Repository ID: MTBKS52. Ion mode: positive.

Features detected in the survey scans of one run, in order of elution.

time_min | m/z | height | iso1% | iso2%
0.04 | 117.939 | 2.5e1 | - | -
0.04 | 102.093 | 1.6e1 | - | -
0.08 | 142.955 | 1.3e1 | - | -
0.08 | 135.948 | 9.1e0 | - | -
0.08 | 111.022 | 8.1e0 | - | -
0.09 | 130.965 | 3.6e1 | - | -
0.11 | 143.958 | 1.9e1 | - | -
0.12 | 113.965 | 6.2e1 | - | -
0.12 | 145.932 | 2.1e1 | - | -
0.12 | 156.966 | 1.0e1 | - | -
0.16 | 186.960 | 2.6e1 | - | -
0.16 | 163.940 | 8.1e0 | - | -
0.17 | 128.948 | 3.3e1 | - | -
0.18 | 102.092 | 1.9e1 | - | -
0.18 | 114.974 | 9.1e0 | - | -
0.20 | 118.945 | 1.6e1 | - | -
0.22 | 186.955 | 2.3e1 | - | -
0.23 | 128.951 | 3.3e1 | - | -
0.29 | 135.943 | 1.5e1 | - | -
0.30 | 130.970 | 3.4e1 | - | -
0.30 | 111.029 | 1.1e1 | - | -
0.31 | 139.965 | 1.5e1 | - | -
0.32 | 130.967 | 3.8e1 | - | -
0.35 | 112.956 | 1.1e1 | - | -
0.36 | 186.957 | 2.3e1 | - | -
0.36 | 107.952 | 9.3e0 | - | -
0.38 | 114.968 | 9.1e0 | - | -
0.39 | 142.964 | 1.7e1 | - | -
0.40 | 102.094 | 1.4e1 | - | -
0.42 | 186.960 | 2.8e1 | - | -
0.42 | 117.938 | 2.6e1 | - | -
0.47 | 158.001 | 1.0e1 | - | -
0.47 | 111.027 | 8.1e0 | - | -
0.47 | 100.931 | 9.1e0 | - | -
0.48 | 145.952 | 1.6e1 | - | -
0.49 | 112.956 | 1.1e1 | - | -
0.51 | 102.090 | 1.7e1 | - | -
0.54 | 135.944 | 1.5e1 | - | -
0.54 | 139.956 | 9.1e0 | - | -
0.57 | 107.954 | 9.8e0 | - | -
0.57 | 241.888 | 9.1e0 | - | -
0.57 | 186.954 | 2.0e1 | - | -
0.57 | 159.962 | 1.1e1 | - | -
0.59 | 102.091 | 1.3e1 | - | -
0.66 | 139.965 | 1.2e1 | - | -
0.68 | 146.165 | 4.3e1 | - | -
0.69 | 301.894 | 3.3e1 | - | -
0.70 | 526.894 | 5.5e1 | - | -
0.70 | 644.847 | 4.9e1 | - | -
0.70 | 115.989 | 3.5e1 | - | -
0.70 | 241.998 | 3.0e1 | - | -
0.70 | 757.836 | 2.5e1 | - | -
0.70 | 285.895 | 1.7e1 | - | -
0.70 | 147.049 | 1.0e1 | - | -
0.70 | 106.999 | 8.1e0 | - | -
0.71 | 244.869 | 5.2e1 | - | -
0.71 | 215.912 | 5.0e1 | - | -
0.71 | 411.923 | 4.9e1 | - | -
0.71 | 105.005 | 4.4e1 | - | -
0.71 | 443.874 | 3.8e1 | - | -
0.71 | 123.041 | 2.7e1 | - | -
0.71 | 153.034 | 2.0e1 | - | -
0.71 | 110.266 | 1.8e1 | - | -
0.71 | 328.886 | 1.6e1 | - | -
0.72 | 385.916 | 5.3e1 | - | -
0.72 | 100.026 | 4.7e1 | - | -
0.72 | 327.894 | 4.4e1 | - | -
0.72 | 117.944 | 3.7e1 | - | -
0.72 | 132.999 | 3.2e1 | - | -
0.72 | 558.844 | 2.7e1 | - | -
0.72 | 984.790 | 8.1e0 | - | -
0.73 | 170.068 | 3.3e1 | - | -
0.73 | 152.033 | 2.2e1 | - | -
0.77 | 530.754 | 5.3e1 | - | -
0.77 | 680.701 | 4.4e1 | - | -
0.78 | 1452.331 | 5.2e1 | - | -
0.78 | 913.568 | 4.3e1 | - | -
0.78 | 866.587 | 4.2e1 | - | -
0.78 | 1360.365 | 3.6e1 | - | -
0.79 | 1117.463 | 6.0e1 | - | -
0.79 | 1209.426 | 5.0e1 | - | -
0.79 | 1127.442 | 5.4e1 | - | -
0.79 | 450.750 | 4.5e1 | - | -
0.83 | 116.035 | 3.0e1 | - | -
0.86 | 177.061 | 6.3e1 | - | -
0.86 | 252.973 | 4.1e1 | - | -
0.87 | 202.951 | 2.0e1 | - | -
0.88 | 118.084 | 4.3e1 | - | -
0.88 | 130.965 | 1.7e1 | - | -
0.88 | 366.883 | 1.5e1 | - | -
0.88 | 114.974 | 1.0e1 | - | -
0.89 | 309.824 | 2.2e1 | - | -
0.90 | 116.044 | 4.9e1 | - | -
0.91 | 102.095 | 9.1e0 | - | -
0.92 | 351.067 | 2.3e1 | - | -
0.93 | 458.182 | 5.1e1 | - | -
0.94 | 696.213 | 6.0e1 | - | -
0.94 | 677.173 | 5.5e1 | - | -
0.94 | 161.088 | 4.3e1 | - | -
0.94 | 503.201 | 3.9e1 | - | -
0.94 | 526.157 | 3.6e1 | - | -
0.94 | 204.081 | 2.4e1 | - | -
0.94 | 305.144 | 1.4e1 | - | -
0.95 | 706.179 | 6.2e1 | - | -
0.95 | 336.066 | 5.5e1 | - | -
0.95 | 161.092 | 4.2e1 | - | -
0.95 | 115.040 | 3.4e1 | - | -
0.95 | 204.086 | 1.8e1 | - | -
0.95 | 709.217 | 1.6e1 | - | -
0.96 | 414.047 | 5.6e1 | - | -
0.96 | 837.130 | 4.8e1 | - | -
0.96 | 112.050 | 3.9e1 | - | -
0.96 | 385.087 | 2.3e1 | - | -
0.96 | 456.032 | 1.9e1 | - | -
0.96 | 1139.221 | 1.7e1 | - | -
0.96 | 367.092 | 1.6e1 | - | -
0.96 | 265.017 | 3.8e1 | - | -
0.96 | 146.091 | 3.7e1 | - | -
0.96 | 1201.226 | 3.0e1 | - | -
0.97 | 494.015 | 2.3e1 | - | -
0.97 | 775.140 | 2.2e1 | - | -
0.97 | 116.035 | 1.3e1 | - | -
0.98 | 531.061 | 3.7e1 | - | -
0.98 | 105.108 | 1.1e1 | - | -
0.99 | 210.936 | 2.7e1 | - | -
0.99 | 463.058 | 1.7e1 | - | -
1.00 | 276.114 | 2.5e1 | - | -
1.00 | 486.024 | 1.8e1 | - | -
1.01 | 130.084 | 2.5e1 | - | -
1.01 | 495.013 | 3.5e1 | - | -
1.01 | 102.053 | 1.6e1 | - | -
1.03 | 130.966 | 1.1e1 | - | -
1.05 | 102.054 | 1.3e1 | - | -
1.06 | 275.992 | 2.6e1 | - | -
1.07 | 141.958 | 2.4e1 | - | -
1.07 | 119.089 | 1.0e1 | - | -
1.07 | 184.068 | 7.4e0 | - | -
1.07 | 394.041 | 7.3e0 | - | -
1.08 | 143.951 | 1.1e1 | - | -
1.09 | 277.028 | 4.5e1 | - | -
1.09 | 205.951 | 2.6e1 | - | -
1.09 | 159.944 | 1.1e1 | - | -
1.10 | 382.080 | 4.4e1 | - | -
1.10 | 157.009 | 2.8e1 | - | -
1.12 | 277.965 | 6.2e1 | - | -
1.12 | 322.967 | 3.0e1 | - | -
1.12 | 185.006 | 2.2e1 | - | -
1.12 | 138.052 | 1.6e1 | - | -
1.12 | 102.049 | 7.1e0 | - | -
1.12 | 128.948 | 1.4e1 | - | -
1.12 | 334.963 | 1.4e1 | - | -
1.13 | 362.995 | 2.5e1 | - | -
1.13 | 495.017 | 1.0e1 | - | -
1.14 | 383.070 | 3.0e1 | - | -
1.14 | 102.085 | 1.0e1 | - | -
1.15 | 325.043 | 2.9e1 | - | -
1.16 | 141.956 | 2.7e1 | - | -
1.16 | 147.075 | 1.7e1 | - | -
1.17 | 134.043 | 1.2e1 | - | -
1.18 | 143.033 | 1.3e1 | - | -
1.18 | 202.957 | 9.1e0 | - | -
1.20 | 382.080 | 2.2e1 | - | -
1.21 | 148.056 | 3.2e1 | - | -
1.21 | 229.961 | 8.7e0 | - | -
1.23 | 113.963 | 2.8e1 | - | -
1.23 | 128.954 | 2.2e1 | - | -
1.24 | 277.105 | 5.0e1 | - | -
1.25 | 174.075 | 8.1e0 | - | -
1.26 | 152.055 | 4.1e1 | - | -
1.26 | 397.026 | 9.1e0 | - | -
1.27 | 141.959 | 4.1e1 | - | -
1.28 | 101.020 | 1.7e1 | - | -
1.29 | 277.028 | 5.7e1 | - | -
1.29 | 104.103 | 3.3e1 | - | -
1.29 | 157.010 | 2.0e1 | - | -
1.29 | 129.018 | 1.6e1 | - | -
1.29 | 337.084 | 9.6e0 | - | -
1.30 | 136.064 | 3.4e1 | - | -
1.30 | 261.051 | 1.9e1 | - | -
1.30 | 233.109 | 1.5e1 | - | -
1.31 | 364.063 | 5.4e1 | - | -
1.31 | 146.092 | 4.7e1 | - | -
1.31 | 161.089 | 3.3e1 | - | -
1.32 | 124.040 | 2.7e1 | - | -
1.32 | 402.004 | 7.1e0 | - | -
1.34 | 275.987 | 2.5e1 | - | -
1.34 | 128.951 | 2.2e1 | - | -
1.35 | 185.007 | 5.9e1 | - | -
1.36 | 130.049 | 1.5e1 | - | -
1.37 | 242.989 | 6.2e1 | - | -
1.37 | 143.031 | 2.5e1 | - | -
1.38 | 186.954 | 1.1e1 | - | -
1.40 | 141.959 | 6.2e1 | - | -
1.40 | 148.057 | 1.6e1 | - | -
1.40 | 115.038 | 1.3e1 | - | -
1.40 | 246.971 | 9.1e0 | - | -
1.41 | 158.962 | 3.1e1 | - | -
1.42 | 189.038 | 1.9e1 | - | -
1.43 | 104.052 | 3.2e1 | - | -
1.43 | 113.963 | 3.0e1 | - | -
